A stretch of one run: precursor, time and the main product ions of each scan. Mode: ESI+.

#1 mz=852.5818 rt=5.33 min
177.0539 -- 3
229.1562 -- 5
344.2603 -- 2
359.2298 -- 6
361.2852 -- 63
362.2884 -- 12
365.3160 -- 5
379.2949 -- 100
380.2970 -- 25
381.3025 -- 4

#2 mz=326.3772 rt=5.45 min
82.0667 -- 4
85.0246 -- 6
86.0315 -- 3
107.0491 -- 3
119.0866 -- 5
121.0679 -- 4
128.9500 -- 3
137.0867 -- 4
144.1030 -- 4
149.1264 -- 3
155.0878 -- 3
156.0983 -- 3
177.1196 -- 3
184.1843 -- 5
184.2098 -- 6
185.2081 -- 5
186.2207 -- 68
187.2249 -- 10
208.0934 -- 3
224.1094 -- 3
238.0709 -- 3
326.3755 -- 100

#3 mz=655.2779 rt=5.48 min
95.0745 -- 5
107.0869 -- 6
109.1028 -- 6
131.0898 -- 5
135.0794 -- 5
143.0337 -- 5
147.0409 -- 8
151.0741 -- 5
165.0875 -- 10
184.0758 -- 7
185.1311 -- 5
197.0859 -- 8
255.2120 -- 5
257.2266 -- 5
263.1361 -- 6
316.1277 -- 6
378.2151 -- 6
408.2930 -- 5
423.3273 -- 6
425.2995 -- 5
455.3520 -- 7
655.2778 -- 100

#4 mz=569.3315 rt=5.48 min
109.1066 -- 4
116.0738 -- 9
151.0751 -- 6
159.0883 -- 5
161.1343 -- 6
164.0338 -- 4
164.1073 -- 7
200.1078 -- 100
201.0741 -- 4
201.1126 -- 24
202.1103 -- 6
227.1072 -- 7
228.1021 -- 10
229.1542 -- 10
268.1666 -- 8
293.1236 -- 5
304.2204 -- 4
308.1423 -- 5
313.1316 -- 4
313.1885 -- 31
314.1900 -- 17
341.1859 -- 14

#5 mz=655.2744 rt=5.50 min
86.1007 -- 9
95.0803 -- 7
145.0280 -- 8
147.0416 -- 8
165.0918 -- 24
177.0592 -- 7
189.1630 -- 11
191.1007 -- 10
197.0815 -- 9
229.1309 -- 7
231.1718 -- 7
249.1684 -- 8
261.1966 -- 9
263.1427 -- 7
297.1367 -- 7
300.1544 -- 8
351.1526 -- 10
417.1636 -- 7
481.3296 -- 8
569.3160 -- 7
653.3755 -- 8
655.2768 -- 100

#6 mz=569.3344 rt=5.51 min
105.0751 -- 8
107.0864 -- 7
116.0663 -- 7
147.0412 -- 10
148.0035 -- 8
156.1205 -- 7
159.0921 -- 8
188.0949 -- 7
199.0269 -- 8
200.1066 -- 100
201.1118 -- 39
228.1016 -- 9
233.0922 -- 7
311.1637 -- 12
313.1863 -- 17
314.1980 -- 13
323.1580 -- 7
335.2513 -- 7
341.1852 -- 24
342.1811 -- 7
348.2887 -- 9
496.7251 -- 9

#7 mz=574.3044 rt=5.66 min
85.0268 -- 11
86.0949 -- 4
95.0877 -- 4
123.0449 -- 36
144.0990 -- 4
149.0570 -- 6
159.1116 -- 3
163.0726 -- 4
253.1954 -- 5
285.1600 -- 4
305.2402 -- 11
333.2438 -- 54
334.2466 -- 14
357.2502 -- 4
359.2583 -- 4
377.2610 -- 4
435.2736 -- 18
436.2687 -- 3
494.3442 -- 100
495.3033 -- 7
495.3503 -- 39
496.3568 -- 4

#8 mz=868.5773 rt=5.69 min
116.0682 -- 7
120.0650 -- 5
133.0390 -- 5
147.1115 -- 6
150.0535 -- 5
151.0745 -- 5
177.0658 -- 15
302.2028 -- 5
346.2733 -- 5
347.2670 -- 6
363.2307 -- 5
363.2993 -- 73
364.2992 -- 13
365.3147 -- 5
367.3427 -- 9
379.2961 -- 7
381.3108 -- 100
382.3155 -- 39
383.3215 -- 5
385.3307 -- 11
388.3145 -- 5
510.2549 -- 11

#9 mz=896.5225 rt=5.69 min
116.0699 -- 8
224.1692 -- 5
278.1190 -- 5
321.2744 -- 5
347.1063 -- 6
355.2231 -- 5
363.2976 -- 6
368.3289 -- 6
373.2142 -- 6
381.3095 -- 24
382.3261 -- 5
394.2793 -- 5
409.1996 -- 6
409.2598 -- 28
410.2495 -- 6
411.2791 -- 5
416.3275 -- 6
510.2575 -- 100
511.2540 -- 20
512.2693 -- 15
583.2454 -- 5
585.3194 -- 6

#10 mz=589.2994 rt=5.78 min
126.0249 -- 5
133.0270 -- 5
138.0575 -- 9
149.0904 -- 7
151.0728 -- 9
188.1459 -- 7
218.1204 -- 5
219.0607 -- 6
226.0923 -- 5
251.1412 -- 14
299.1490 -- 6
301.1531 -- 6
333.1572 -- 12
360.1588 -- 9
364.2117 -- 8
379.1562 -- 21
380.1614 -- 7
417.3287 -- 9
446.2407 -- 28
492.2377 -- 21
493.2460 -- 11
589.2980 -- 100

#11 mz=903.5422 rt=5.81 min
147.1103 -- 5
177.0513 -- 2
183.1477 -- 7
211.1418 -- 3
217.1400 -- 4
245.1365 -- 4
246.1861 -- 4
312.1949 -- 6
425.2776 -- 5
455.2621 -- 3
589.1818 -- 3
589.3001 -- 100
590.2289 -- 3
590.3004 -- 38
591.3100 -- 11

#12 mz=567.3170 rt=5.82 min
107.0843 -- 4
116.0676 -- 7
130.0484 -- 4
133.0984 -- 3
151.0749 -- 10
167.0697 -- 17
170.0959 -- 6
171.1210 -- 3
175.0767 -- 4
177.0584 -- 4
198.0922 -- 60
199.0920 -- 10
205.1248 -- 3
217.0851 -- 4
222.1252 -- 3
226.0855 -- 100
227.0863 -- 22
227.1565 -- 4
247.1040 -- 3
311.1798 -- 7
339.1731 -- 6
406.2433 -- 3

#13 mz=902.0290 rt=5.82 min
147.0452 -- 3
147.1096 -- 5
177.0549 -- 3
217.1365 -- 10
312.1841 -- 4
339.1645 -- 4
342.1892 -- 6
359.2603 -- 6
439.3619 -- 3
452.2509 -- 10
506.3199 -- 5
527.2115 -- 3
567.3196 -- 10
568.3145 -- 3
589.2980 -- 100
590.3058 -- 28
591.3011 -- 12
609.4078 -- 3
614.2355 -- 3
651.3814 -- 3
853.5182 -- 3
854.5294 -- 3

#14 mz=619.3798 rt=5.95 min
125.9943 -- 7
147.1206 -- 5
151.0773 -- 19
265.9477 -- 5
283.0193 -- 5
289.9449 -- 7
329.9613 -- 5
331.9526 -- 12
351.9590 -- 9
353.9491 -- 9
393.9738 -- 19
413.9736 -- 14
415.9691 -- 9
425.3376 -- 6
443.3443 -- 6
455.9984 -- 10
457.9790 -- 7
475.9986 -- 17
477.9878 -- 37
540.0054 -- 100
541.0208 -- 5
558.0162 -- 27

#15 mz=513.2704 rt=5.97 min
123.0439 -- 87
137.0560 -- 10
147.0444 -- 28
148.0487 -- 5
161.0563 -- 11
163.0755 -- 9
173.1336 -- 4
177.0908 -- 5
187.0756 -- 6
189.0552 -- 7
190.0659 -- 5
229.0466 -- 5
277.2178 -- 20
278.2171 -- 7
305.2112 -- 100
306.2167 -- 12
329.2061 -- 8
337.2361 -- 9
340.2637 -- 5
353.2000 -- 9
371.2210 -- 5
381.2099 -- 8

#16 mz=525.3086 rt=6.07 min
110.0747 -- 3
115.0515 -- 3
115.1269 -- 2
121.1044 -- 3
133.0975 -- 3
161.0905 -- 3
184.0384 -- 2
184.0759 -- 100
185.0802 -- 14
201.1637 -- 2
212.1467 -- 2
225.1593 -- 2
235.0925 -- 4
264.0990 -- 2
269.1632 -- 33
270.1684 -- 11
297.1607 -- 16
381.2947 -- 2
488.3896 -- 2
495.7955 -- 3

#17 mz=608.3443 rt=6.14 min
141.0247 -- 7
151.0721 -- 10
161.1352 -- 6
165.0918 -- 100
166.0881 -- 7
167.0744 -- 7
167.0871 -- 7
205.1263 -- 10
206.1257 -- 6
217.1575 -- 8
257.0955 -- 7
263.2011 -- 8
269.1906 -- 12
271.2031 -- 9
301.2181 -- 9
315.2007 -- 7
381.3129 -- 6
399.3233 -- 9
413.3387 -- 7
415.2863 -- 8
431.3283 -- 13
557.3569 -- 8

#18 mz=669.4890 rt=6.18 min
111.0827 -- 6
135.1172 -- 6
148.0512 -- 6
149.1293 -- 4
165.0917 -- 29
187.0723 -- 4
229.1507 -- 5
241.0794 -- 5
249.2191 -- 5
267.0505 -- 5
267.9069 -- 5
272.9046 -- 5
282.1216 -- 5
300.2313 -- 5
307.2722 -- 4
335.7220 -- 5
495.3439 -- 8
509.2021 -- 5
622.0180 -- 9
623.0337 -- 5
667.4455 -- 6
669.4958 -- 100

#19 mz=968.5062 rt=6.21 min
126.0591 -- 3
133.0624 -- 2
167.1409 -- 2
177.0579 -- 3
183.1032 -- 2
187.0736 -- 2
197.0821 -- 2
308.0997 -- 2
313.2718 -- 4
320.2524 -- 2
326.3659 -- 2
434.2849 -- 2
536.1645 -- 2
555.2807 -- 3
575.2798 -- 2
588.3248 -- 2
603.2684 -- 2
853.4480 -- 3
871.4697 -- 2
925.4841 -- 3
949.9520 -- 3
968.5059 -- 100

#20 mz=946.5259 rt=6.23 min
229.1524 -- 43
263.1375 -- 100
287.1734 -- 22
315.1698 -- 47
412.2228 -- 65
413.2220 -- 20
428.2539 -- 22
462.2403 -- 60
463.2403 -- 27
525.3074 -- 57
526.3123 -- 21
541.3437 -- 48
569.3358 -- 62
570.3407 -- 28
577.3017 -- 70
578.3066 -- 22
603.3165 -- 30
640.3687 -- 19
716.4012 -- 70
717.3930 -- 24
831.4679 -- 53
832.4680 -- 29

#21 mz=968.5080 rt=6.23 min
123.0885 -- 5
136.0745 -- 4
151.0746 -- 4
161.1322 -- 5
205.1017 -- 4
226.0631 -- 5
256.1288 -- 4
283.0221 -- 4
313.2489 -- 4
373.2293 -- 4
400.2801 -- 6
415.3211 -- 4
525.3475 -- 5
549.2700 -- 4
555.2567 -- 7
558.3011 -- 4
584.2875 -- 4
595.2789 -- 6
853.4308 -- 7
924.4703 -- 9
925.4887 -- 7
968.5074 -- 100

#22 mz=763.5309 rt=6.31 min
81.0674 -- 4
84.0825 -- 3
107.0903 -- 4
115.0517 -- 3
163.1550 -- 3
177.0474 -- 5
201.1655 -- 4
215.1772 -- 3
235.1268 -- 3
377.1949 -- 3
391.2456 -- 44
392.2487 -- 13
393.1624 -- 5
393.2022 -- 3
393.2620 -- 100
394.1507 -- 3
394.2213 -- 4
394.2693 -- 20
395.2596 -- 9
475.1642 -- 6
491.3020 -- 3
518.3017 -- 3

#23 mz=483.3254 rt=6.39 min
86.0940 -- 4
104.1074 -- 22
124.9984 -- 8
184.0733 -- 100
185.0746 -- 5
186.0784 -- 2
299.2536 -- 4
308.2907 -- 20
309.3012 -- 7

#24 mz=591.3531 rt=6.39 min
84.0818 -- 6
95.0816 -- 7
97.1001 -- 7
116.0718 -- 9
130.0661 -- 8
137.0616 -- 6
151.0761 -- 5
175.0716 -- 5
184.0788 -- 5
188.1420 -- 49
189.1452 -- 8
191.1091 -- 7
203.0675 -- 8
222.1270 -- 98
223.1302 -- 17
229.1500 -- 13
250.1288 -- 6
335.1628 -- 6
335.2115 -- 100
336.2111 -- 28
363.2037 -- 25
364.2113 -- 19

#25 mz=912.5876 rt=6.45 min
104.0626 -- 2
104.1059 -- 33
105.0680 -- 3
184.0700 -- 4
263.1388 -- 3
410.3269 -- 2
483.0402 -- 2
483.2534 -- 24
484.2080 -- 2
484.2506 -- 7
485.2539 -- 3
502.3295 -- 2
520.2632 -- 2
520.3442 -- 7
521.3469 -- 3
522.3345 -- 4
542.2054 -- 4
542.2514 -- 5
542.3235 -- 100
543.3185 -- 41
544.3316 -- 7
819.2449 -- 2

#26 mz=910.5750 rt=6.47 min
104.1070 -- 20
137.0600 -- 4
159.0331 -- 4
183.1914 -- 3
184.0739 -- 9
244.1274 -- 4
272.1250 -- 3
285.2814 -- 3
293.2108 -- 7
308.0855 -- 3
333.2044 -- 4
370.1547 -- 4
373.1633 -- 3
483.2534 -- 13
520.3329 -- 17
521.3546 -- 6
522.3528 -- 3
542.3187 -- 100
543.3249 -- 20
544.3449 -- 6
671.5016 -- 3
737.4002 -- 3

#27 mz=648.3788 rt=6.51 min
112.1088 -- 3
123.1086 -- 4
159.0914 -- 4
161.1265 -- 3
175.1500 -- 4
177.0525 -- 4
191.1834 -- 6
199.0205 -- 7
201.1626 -- 6
228.0364 -- 3
279.2340 -- 4
280.2413 -- 4
306.2841 -- 5
307.2431 -- 3
321.2813 -- 5
337.2328 -- 4
427.2649 -- 3
471.3432 -- 100
472.3486 -- 46
473.3423 -- 13
645.3530 -- 4
648.3849 -- 7

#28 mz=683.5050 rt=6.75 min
116.0673 -- 3
117.0700 -- 1
166.0575 -- 1
184.0764 -- 1
187.1468 -- 1
204.1351 -- 1
210.0808 -- 1
227.1241 -- 1
262.2186 -- 1
264.2213 -- 1
267.1866 -- 1
279.2377 -- 2
280.2253 -- 1
281.2410 -- 3
298.2504 -- 1
313.2350 -- 2
323.2159 -- 1
351.2531 -- 2
390.2305 -- 2
663.4026 -- 1
681.4149 -- 1
683.5070 -- 100

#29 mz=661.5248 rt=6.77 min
133.0976 -- 3
149.1336 -- 3
163.1517 -- 5
175.1450 -- 3
179.1470 -- 3
187.1468 -- 3
219.2057 -- 3
223.1645 -- 4
243.2078 -- 4
261.2200 -- 24
262.2269 -- 5
279.2326 -- 100
280.2076 -- 3
280.2381 -- 16
297.2395 -- 25
298.2472 -- 5
311.2554 -- 4
329.2720 -- 10
347.2859 -- 3
483.3819 -- 2
485.3647 -- 9
486.3579 -- 3

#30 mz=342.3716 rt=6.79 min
81.0707 -- 5
135.1115 -- 3
167.0852 -- 3
181.0704 -- 3
184.2042 -- 13
185.2042 -- 3
186.2195 -- 19
193.0996 -- 3
195.0798 -- 5
200.1980 -- 3
202.2171 -- 16
203.2131 -- 5
340.3701 -- 6
342.3728 -- 100

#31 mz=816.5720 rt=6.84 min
86.0979 -- 3
104.1064 -- 46
105.1049 -- 4
126.0917 -- 3
184.0668 -- 4
271.1681 -- 2
409.3419 -- 2
459.2481 -- 2
485.2596 -- 33
486.2737 -- 10
487.1489 -- 2
522.3455 -- 6
544.2096 -- 4
544.3373 -- 100
545.3405 -- 28
546.3328 -- 4

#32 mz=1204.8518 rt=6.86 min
104.0846 -- 5
104.1077 -- 9
228.1650 -- 5
496.3311 -- 5
497.3379 -- 7
522.3530 -- 14
523.3581 -- 9
544.3342 -- 100
545.3349 -- 46
546.3406 -- 7
604.2690 -- 5
644.2672 -- 6

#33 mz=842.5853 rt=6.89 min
97.0263 -- 2
104.1063 -- 31
105.1093 -- 6
116.0692 -- 2
130.0632 -- 2
184.0629 -- 2
263.2254 -- 2
315.0834 -- 2
445.2359 -- 2
485.2625 -- 39
486.2654 -- 12
487.2647 -- 2
522.3553 -- 4
544.3368 -- 100
545.3451 -- 25
546.3355 -- 6

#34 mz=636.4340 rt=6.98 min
113.0950 -- 12
120.0851 -- 9
159.0311 -- 9
161.1314 -- 18
165.0899 -- 14
166.0860 -- 9
183.1147 -- 11
189.1642 -- 11
193.0901 -- 9
199.0212 -- 9
201.1440 -- 13
293.2116 -- 9
317.2037 -- 14
321.2408 -- 10
341.1282 -- 14
377.3201 -- 10
441.3241 -- 9
443.3464 -- 8
460.3088 -- 9
462.2982 -- 8
634.3557 -- 11
636.4397 -- 100

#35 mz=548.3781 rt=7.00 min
86.0925 -- 6
91.0625 -- 3
104.1069 -- 23
105.0692 -- 3
107.0832 -- 3
125.0012 -- 10
139.1292 -- 3
178.0519 -- 3
184.0730 -- 100
185.0763 -- 3
186.1360 -- 4
194.9926 -- 3
229.1591 -- 4
258.1092 -- 5
341.2992 -- 3
352.2209 -- 3
365.3096 -- 3
461.2614 -- 3
462.2817 -- 3
530.3696 -- 3
546.4150 -- 3
548.3861 -- 74

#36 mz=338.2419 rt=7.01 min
79.0560 -- 5
107.0836 -- 8
111.0454 -- 5
123.0458 -- 100
124.0473 -- 10
125.0499 -- 5
149.0697 -- 6
156.0757 -- 5
163.0778 -- 5
165.0809 -- 5
172.1134 -- 7
200.2003 -- 21
211.1433 -- 6
277.2114 -- 9
305.2104 -- 5

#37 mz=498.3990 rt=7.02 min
85.0998 -- 5
86.0956 -- 8
89.0615 -- 25
90.0660 -- 7
103.9221 -- 5
104.1082 -- 14
124.9974 -- 15
133.0866 -- 16
146.0681 -- 3
151.0925 -- 6
153.0224 -- 3
177.1108 -- 8
181.1102 -- 3
184.0722 -- 100
185.0762 -- 13
193.1259 -- 4
199.2076 -- 3
219.1276 -- 4
236.1403 -- 3
258.1147 -- 5
284.2374 -- 3
319.2072 -- 3

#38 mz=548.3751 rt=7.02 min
85.0826 -- 2
86.0977 -- 4
104.1068 -- 15
125.0011 -- 2
184.0738 -- 100
185.0756 -- 9
186.0797 -- 3
207.9951 -- 4
262.1427 -- 2
266.1376 -- 2
341.2997 -- 4
342.2079 -- 2
461.2614 -- 3
530.3655 -- 2

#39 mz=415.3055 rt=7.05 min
93.0733 -- 6
109.1001 -- 8
117.0677 -- 4
133.0648 -- 5
159.0756 -- 5
177.0926 -- 14
182.0820 -- 4
192.0983 -- 4
239.1708 -- 4
263.2362 -- 4
415.3012 -- 100

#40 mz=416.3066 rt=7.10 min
93.0700 -- 58
94.0754 -- 47
95.0877 -- 50
105.0718 -- 86
109.0938 -- 92
111.1167 -- 47
119.0888 -- 92
120.0884 -- 48
123.1166 -- 90
135.1183 -- 72
136.0502 -- 46
147.1141 -- 86
149.1326 -- 64
151.0801 -- 70
159.1141 -- 76
161.1363 -- 100
163.1521 -- 73
164.1519 -- 79
173.1358 -- 70
203.1714 -- 48
278.2287 -- 46
303.2240 -- 49

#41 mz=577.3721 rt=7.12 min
107.0829 -- 7
111.1165 -- 8
137.0586 -- 100
138.0617 -- 11
141.0166 -- 12
151.0732 -- 12
161.0607 -- 36
163.0723 -- 10
177.0918 -- 70
189.0898 -- 12
191.1060 -- 22
201.0899 -- 11
203.0706 -- 45
203.1109 -- 8
215.0731 -- 11
233.0794 -- 30
259.0644 -- 11
261.0747 -- 10
277.0718 -- 22
385.3394 -- 10
466.3345 -- 7
467.3556 -- 12

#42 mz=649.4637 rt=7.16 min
79.0565 -- 7
135.0852 -- 6
136.0599 -- 7
145.0949 -- 6
152.0518 -- 7
163.1518 -- 10
180.1404 -- 8
269.1337 -- 6
275.1872 -- 6
277.2343 -- 7
310.2404 -- 6
317.2251 -- 11
335.2180 -- 8
337.2152 -- 7
337.2488 -- 9
353.2060 -- 7
353.2711 -- 14
365.2787 -- 7
522.3368 -- 7
630.4540 -- 7
647.4290 -- 9
649.4647 -- 100

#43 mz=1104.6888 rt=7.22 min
203.1356 -- 5
216.0653 -- 8
269.1856 -- 4
306.2754 -- 4
341.1925 -- 4
341.3060 -- 30
342.3170 -- 7
349.2732 -- 4
375.2527 -- 4
464.3134 -- 22
465.3065 -- 8
482.3205 -- 100
483.3271 -- 25
484.3299 -- 5
501.3900 -- 4
806.4240 -- 4
1102.6853 -- 4

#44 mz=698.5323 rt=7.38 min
346.2711 -- 100
347.2190 -- 14
347.2751 -- 26
348.2232 -- 5
348.2761 -- 3
349.2394 -- 5
375.2522 -- 28
376.2518 -- 9

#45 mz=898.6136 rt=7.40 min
104.1056 -- 35
134.0919 -- 7
151.0433 -- 5
187.1382 -- 5
194.1257 -- 5
211.1111 -- 5
236.0784 -- 4
244.1438 -- 5
275.2188 -- 5
337.1511 -- 5
435.1591 -- 4
487.2670 -- 19
546.3491 -- 100
547.3607 -- 34
548.3917 -- 4
578.3441 -- 6

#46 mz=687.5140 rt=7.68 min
333.2386 -- 100
334.2400 -- 14
335.2475 -- 3
350.2457 -- 2
377.2634 -- 50
378.2678 -- 13

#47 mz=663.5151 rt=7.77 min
123.1083 -- 4
135.1174 -- 8
147.0776 -- 3
163.1172 -- 4
178.1341 -- 4
179.1117 -- 3
229.0971 -- 4
279.2299 -- 6
309.2374 -- 39
310.2442 -- 7
317.2352 -- 3
336.1487 -- 4
368.2149 -- 3
377.2641 -- 100
378.1186 -- 4
378.2213 -- 7
378.2716 -- 30
413.2671 -- 3
660.4180 -- 3
661.3772 -- 4
661.4243 -- 10
661.4674 -- 13

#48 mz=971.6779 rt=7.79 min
157.0840 -- 4
199.0222 -- 100
200.0219 -- 7
260.9575 -- 5
279.2362 -- 4
291.2485 -- 4
327.3112 -- 4
337.2170 -- 4
377.2679 -- 31
378.2723 -- 4
379.2772 -- 7
383.3651 -- 4
459.3774 -- 16
482.3394 -- 5
542.2529 -- 4
617.3954 -- 25
618.3093 -- 4
618.4168 -- 11
619.3919 -- 4
683.3190 -- 4
907.4902 -- 4
930.9339 -- 4

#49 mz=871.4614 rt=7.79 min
162.9083 -- 13
165.1612 -- 3
175.1418 -- 3
177.1626 -- 3
203.1364 -- 3
268.1629 -- 3
295.2516 -- 3
348.2079 -- 4
351.2414 -- 3
369.1331 -- 3
377.2633 -- 100
378.2659 -- 15
411.1954 -- 3
446.1489 -- 3
514.3363 -- 3
515.2794 -- 3
520.3110 -- 3
647.3486 -- 3

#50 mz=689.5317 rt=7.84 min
277.2123 -- 3
331.2262 -- 4
332.2227 -- 4
335.2546 -- 18
336.2551 -- 4
377.2643 -- 100
378.2676 -- 25
379.2719 -- 3

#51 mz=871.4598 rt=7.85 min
103.0492 -- 5
162.9053 -- 7
166.0868 -- 5
183.0845 -- 5
185.1720 -- 5
243.1941 -- 5
255.1711 -- 7
262.1631 -- 5
325.1948 -- 7
339.2505 -- 5
377.2644 -- 100
378.2654 -- 27
379.2702 -- 6
423.2986 -- 4
425.2541 -- 4
456.3131 -- 6
513.3517 -- 5
517.2913 -- 10
518.2953 -- 6
519.2607 -- 7
519.3431 -- 10
559.2597 -- 4

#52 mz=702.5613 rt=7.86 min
347.2572 -- 3
348.2868 -- 100
349.2338 -- 3
349.2909 -- 23
377.2645 -- 55
378.2654 -- 10

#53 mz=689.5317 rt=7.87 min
331.2239 -- 6
332.2267 -- 5
335.2547 -- 22
336.2605 -- 3
377.2642 -- 100
378.2711 -- 16
379.2688 -- 3

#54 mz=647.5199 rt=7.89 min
95.0514 -- 3
121.1017 -- 2
131.0699 -- 3
143.0850 -- 3
149.1201 -- 3
166.0988 -- 6
178.0894 -- 3
199.0208 -- 6
205.1564 -- 3
280.2477 -- 2
316.3006 -- 2
331.2228 -- 13
332.2271 -- 11
333.2329 -- 4
335.2559 -- 100
336.2083 -- 5
336.2575 -- 36
337.2499 -- 5
469.3323 -- 3
471.3800 -- 35
472.3894 -- 7
491.3361 -- 3

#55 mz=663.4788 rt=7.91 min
109.1016 -- 8
154.1117 -- 5
157.1058 -- 5
229.0842 -- 5
303.1540 -- 4
307.2409 -- 6
335.2543 -- 8
337.2276 -- 8
338.2497 -- 4
348.2828 -- 20
349.2416 -- 19
349.3046 -- 6
351.2487 -- 8
365.2268 -- 7
365.2831 -- 5
462.2489 -- 5
466.3510 -- 5
645.4512 -- 5
661.4050 -- 7
661.4623 -- 4
663.4763 -- 100

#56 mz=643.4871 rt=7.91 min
104.1077 -- 2
131.0816 -- 3
135.1016 -- 2
137.1052 -- 4
163.0747 -- 3
165.0917 -- 42
166.0925 -- 7
173.1347 -- 3
175.1506 -- 4
177.0913 -- 3
277.2179 -- 5
331.2240 -- 100
332.2267 -- 20
333.2335 -- 6
335.2190 -- 3
335.2572 -- 18
336.2672 -- 3
341.1200 -- 5
431.3784 -- 4
465.3658 -- 2
467.3824 -- 2
471.3796 -- 6

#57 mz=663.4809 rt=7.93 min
109.1031 -- 8
112.1132 -- 5
121.1013 -- 7
163.0594 -- 6
169.0490 -- 5
185.1170 -- 6
191.9973 -- 6
228.1162 -- 6
229.1573 -- 6
277.0172 -- 5
279.2141 -- 7
335.2516 -- 5
336.2577 -- 8
337.2292 -- 10
348.2841 -- 12
349.2348 -- 13
349.2807 -- 5
350.2279 -- 5
352.1667 -- 5
620.9519 -- 5
661.4637 -- 9
663.4786 -- 100

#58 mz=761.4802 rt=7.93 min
89.0601 -- 3
116.0769 -- 3
169.0843 -- 3
184.0730 -- 26
186.0762 -- 3
220.2274 -- 3
235.1493 -- 2
251.1662 -- 3
277.2181 -- 2
293.1970 -- 3
298.2623 -- 3
307.2811 -- 3
331.2233 -- 4
403.2756 -- 2
451.2666 -- 3
460.3522 -- 4
529.3412 -- 3
618.4378 -- 3
664.4323 -- 8
665.4422 -- 3
743.4725 -- 3
761.4799 -- 100

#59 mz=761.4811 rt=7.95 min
99.0850 -- 3
116.0738 -- 2
123.1146 -- 2
133.0852 -- 3
147.1012 -- 3
175.0241 -- 2
184.0718 -- 27
263.1415 -- 3
309.2475 -- 3
315.1625 -- 2
342.2517 -- 2
398.2089 -- 2
403.2878 -- 4
404.2845 -- 2
586.4175 -- 2
646.4371 -- 3
647.4249 -- 3
664.4135 -- 4
664.4609 -- 4
665.4230 -- 5
756.6495 -- 2
761.4805 -- 100

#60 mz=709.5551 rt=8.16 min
133.0860 -- 6
157.1197 -- 4
166.0777 -- 3
175.0628 -- 3
175.1475 -- 3
177.0525 -- 3
190.9518 -- 4
205.1513 -- 3
297.1615 -- 4
351.2343 -- 3
353.2639 -- 100
354.2725 -- 19
377.2651 -- 13
378.2686 -- 5
379.2820 -- 81
380.1443 -- 3
380.2818 -- 18
381.2348 -- 6
412.2451 -- 4
466.2945 -- 4
666.4555 -- 3
706.4325 -- 3

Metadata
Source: Mus musculus
MS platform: maXis
Preparation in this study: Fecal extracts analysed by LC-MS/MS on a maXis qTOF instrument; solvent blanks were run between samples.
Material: feces
Method: maXis qTOF, LC-MS/MS
Time: 48 hours
Treatment: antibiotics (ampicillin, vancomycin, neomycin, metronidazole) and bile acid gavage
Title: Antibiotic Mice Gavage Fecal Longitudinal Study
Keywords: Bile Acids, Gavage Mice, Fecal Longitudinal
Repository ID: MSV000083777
